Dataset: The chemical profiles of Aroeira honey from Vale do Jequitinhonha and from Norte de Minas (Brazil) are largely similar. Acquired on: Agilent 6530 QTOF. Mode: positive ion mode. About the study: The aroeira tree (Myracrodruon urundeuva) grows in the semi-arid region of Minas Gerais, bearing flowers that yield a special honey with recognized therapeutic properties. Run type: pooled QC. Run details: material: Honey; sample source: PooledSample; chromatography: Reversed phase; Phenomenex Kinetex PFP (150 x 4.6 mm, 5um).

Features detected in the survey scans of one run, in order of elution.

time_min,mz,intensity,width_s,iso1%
10.19,353.304,1.1e3,23,-
10.19,309.209,1.1e3,4,-
10.20,233.079,4.4e3,5,-
10.20,147.080,3.4e3,6,-
10.20,129.070,3.2e3,4,-
10.20,109.068,1.7e3,10,-
10.20,414.169,1.5e3,3,-
10.20,213.072,1.5e3,4,-
10.20,261.128,1.3e3,3,-
10.21,306.207,1.4e3,4,-
10.21,227.110,2.5e3,7,-
10.21,209.152,1.8e3,3,-
10.21,255.058,1.6e3,6,-
10.21,353.148,1.5e3,10,-
10.21,295.049,1.4e3,4,-
10.21,495.241,1.3e3,4,-
10.21,274.105,1.3e3,4,-
10.21,387.145,1.2e3,6,-
10.21,517.225,1.2e3,8,-
10.21,391.284,1.2e3,11,-
10.21,235.050,1.1e3,3,-
10.22,249.146,1.7e3,4,-
10.22,259.151,1.5e3,13,-
10.22,139.074,1.3e3,5,-
10.22,114.093,1.1e3,5,-
10.23,241.097,2.1e3,3,-
10.23,181.087,1.4e3,4,-
10.23,394.169,1.2e3,7,-
10.23,215.123,1.0e3,6,-
10.23,162.114,1.0e3,8,-
10.24,549.212,1.6e3,5,-
10.24,251.120,1.6e3,7,-
10.24,279.157,1.4e3,27,-
10.24,217.105,1.3e3,19,-
10.24,267.115,1.2e3,5,-
10.25,149.057,1.4e3,5,-
10.25,293.128,1.1e3,3,-
10.26,420.156,4.3e3,5,-
10.26,223.062,1.0e3,8,-
10.26,273.096,1.9e3,7,-
10.26,244.941,1.8e3,24,-
10.26,160.073,1.7e3,5,-
10.26,261.121,1.6e3,5,-
10.26,262.109,1.4e3,7,-
10.26,323.140,1.3e3,6,-
10.26,385.149,1.1e3,6,-
10.26,361.118,1.0e3,4,-
10.27,306.112,1.3e3,3,-
10.27,105.033,1.2e3,8,-
10.28,135.117,3.0e3,5,-
10.28,153.129,1.7e3,5,-
10.28,161.096,1.3e3,5,-
10.28,179.069,1.2e3,7,-
10.29,135.043,4.7e3,9,-
10.29,165.127,3.2e3,5,-
10.29,147.116,3.1e3,5,-
10.29,159.067,2.9e3,5,-
10.29,179.143,2.4e3,4,-
10.29,197.070,1.4e3,20,-
10.29,153.054,1.3e3,9,-
10.30,309.102,3.5e3,4,-
10.30,161.132,3.2e3,4,-
10.30,121.100,2.6e3,13,-
10.30,439.186,2.5e3,4,-
10.30,297.097,2.0e3,6,-
10.30,416.250,1.6e3,4,-
10.30,133.101,1.5e3,8,-
10.30,124.082,1.4e3,5,-
10.31,119.085,4.1e3,4,-
10.31,105.070,2.7e3,7,-
10.31,109.065,1.9e3,13,-
10.31,225.108,1.4e3,7,-
10.31,369.143,1.3e3,6,-
10.31,127.073,1.3e3,16,-
10.31,293.124,1.2e3,3,-
10.31,165.091,1.2e3,19,-
10.31,137.131,1.2e3,11,-
10.31,365.101,2.8e3,21,29
10.31,348.110,2.7e3,8,-
10.31,337.123,2.7e3,4,-
10.31,475.211,1.5e3,6,-
10.31,367.065,1.4e3,13,-
10.31,305.157,1.2e3,5,-
10.31,273.184,1.1e3,5,-
10.32,288.123,3.8e3,4,-
10.32,227.106,2.6e3,7,-
10.32,270.113,2.2e3,4,30
10.32,308.109,1.5e3,7,-
10.32,289.127,1.4e3,6,-
10.32,105.036,1.2e3,3,-
10.32,382.148,1.2e3,16,-
10.32,167.106,1.2e3,10,-
10.32,122.126,1.2e3,3,-
10.32,399.223,1.2e3,3,-
10.33,410.186,2.2e3,6,-
10.33,258.113,1.3e3,8,-
10.33,107.049,1.2e3,19,-
10.33,165.088,1.1e3,5,-
10.33,242.116,1.1e3,6,-
10.34,139.112,1.2e3,7,-
